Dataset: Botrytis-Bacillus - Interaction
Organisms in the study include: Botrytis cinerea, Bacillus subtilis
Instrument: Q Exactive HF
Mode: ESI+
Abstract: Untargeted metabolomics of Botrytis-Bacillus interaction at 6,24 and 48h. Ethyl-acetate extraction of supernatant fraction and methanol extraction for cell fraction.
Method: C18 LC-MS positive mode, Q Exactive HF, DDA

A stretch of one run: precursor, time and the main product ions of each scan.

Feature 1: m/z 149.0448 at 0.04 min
# M/Z;I(rel)
149.045;476
138.986;133
121.029;349
117.853;73
115.970;244
93.037;396
91.058;1000
91.000;79
75.027;280
73.048;532
65.039;129

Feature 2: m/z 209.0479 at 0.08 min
# M/Z;I(rel)
209.047;232
203.938;1000
201.180;147
185.928;181
143.965;243

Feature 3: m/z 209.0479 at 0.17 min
# M/Z;I(rel)
203.938;1000
185.929;172
171.221;125
143.965;243

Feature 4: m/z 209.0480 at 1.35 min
# M/Z;I(rel)
209.046;263
203.938;1000
143.964;254
75.083;232

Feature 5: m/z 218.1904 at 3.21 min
# M/Z;I(rel)
218.190;1000
200.071;138
194.943;22
188.071;33
151.020;12

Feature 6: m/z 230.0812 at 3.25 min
# M/Z;I(rel)
230.081;43
212.070;340
184.076;607
156.081;1000
129.070;109

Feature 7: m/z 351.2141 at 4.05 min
# M/Z;I(rel)
351.214;1000
303.342;74
220.966;222
220.940;131
114.087;65

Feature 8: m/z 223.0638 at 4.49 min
# M/Z;I(rel)
223.063;326
217.942;1000
91.058;307
73.048;137

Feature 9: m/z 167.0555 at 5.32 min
# M/Z;I(rel)
167.056;953
139.123;827
121.085;543
95.049;1000
71.992;383

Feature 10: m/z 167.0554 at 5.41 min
# M/Z;I(rel)
167.055;877
133.975;391
125.107;422
121.084;465
107.086;484
95.050;1000
79.055;556

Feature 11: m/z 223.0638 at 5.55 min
# M/Z;I(rel)
223.063;889
91.058;1000

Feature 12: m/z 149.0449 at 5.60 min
# M/Z;I(rel)
149.045;537
121.039;212
121.029;952
114.052;116
93.038;593
91.058;1000
75.027;282
73.047;348
65.039;326

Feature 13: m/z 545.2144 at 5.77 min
# M/Z;I(rel)
545.215;1000
271.591;72
226.434;59
224.490;130
224.467;112
164.448;60
149.243;61
102.056;68
88.236;61
82.212;55
79.497;62
58.845;60

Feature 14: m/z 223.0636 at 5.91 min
# M/Z;I(rel)
223.062;199
219.091;1000
103.654;97
91.058;235

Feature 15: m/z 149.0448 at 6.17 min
# M/Z;I(rel)
149.045;496
121.028;975
91.057;1000
85.076;490
73.047;691
58.946;426

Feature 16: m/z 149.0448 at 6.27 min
# M/Z;I(rel)
121.028;657
102.047;347
91.058;1000

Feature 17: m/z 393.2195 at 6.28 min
# M/Z;I(rel)
380.828;68
347.186;479
329.177;1000
327.162;298
325.891;89
311.169;81
309.151;315
307.135;153
303.334;120

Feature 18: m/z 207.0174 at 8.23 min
# M/Z;I(rel)
184.001;126
165.113;44
156.990;54
133.975;571
116.972;93
115.964;1000

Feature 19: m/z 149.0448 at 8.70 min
# M/Z;I(rel)
149.045;538
143.928;163
138.987;146
121.039;149
121.029;435
116.966;131
115.970;361
108.966;110
107.907;255
93.037;447
91.058;1000
79.100;102
75.027;364
73.047;393
72.938;182

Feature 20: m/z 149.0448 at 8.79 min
# M/Z;I(rel)
149.044;683
143.927;217
121.028;495
116.966;155
115.970;368
107.906;202
97.005;110
93.037;391
91.058;1000
75.027;213
73.047;373
65.039;258
61.006;110
58.924;110

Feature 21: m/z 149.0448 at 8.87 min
# M/Z;I(rel)
149.045;493
143.927;154
138.986;131
133.013;92
131.974;101
121.038;88
121.029;407
115.970;307
107.906;178
93.037;581
91.058;1000
79.949;119
75.027;267
73.047;414
65.039;198

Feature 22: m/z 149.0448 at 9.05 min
# M/Z;I(rel)
149.044;433
143.927;152
138.985;97
121.029;409
116.966;115
115.970;265
107.906;154
93.037;474
91.058;1000
75.027;234
73.047;340
65.039;123

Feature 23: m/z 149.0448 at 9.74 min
# M/Z;I(rel)
149.045;441
138.985;97
121.039;117
121.028;300
115.970;151
102.976;75
93.037;416
91.058;1000
75.027;208
73.047;388
65.039;124
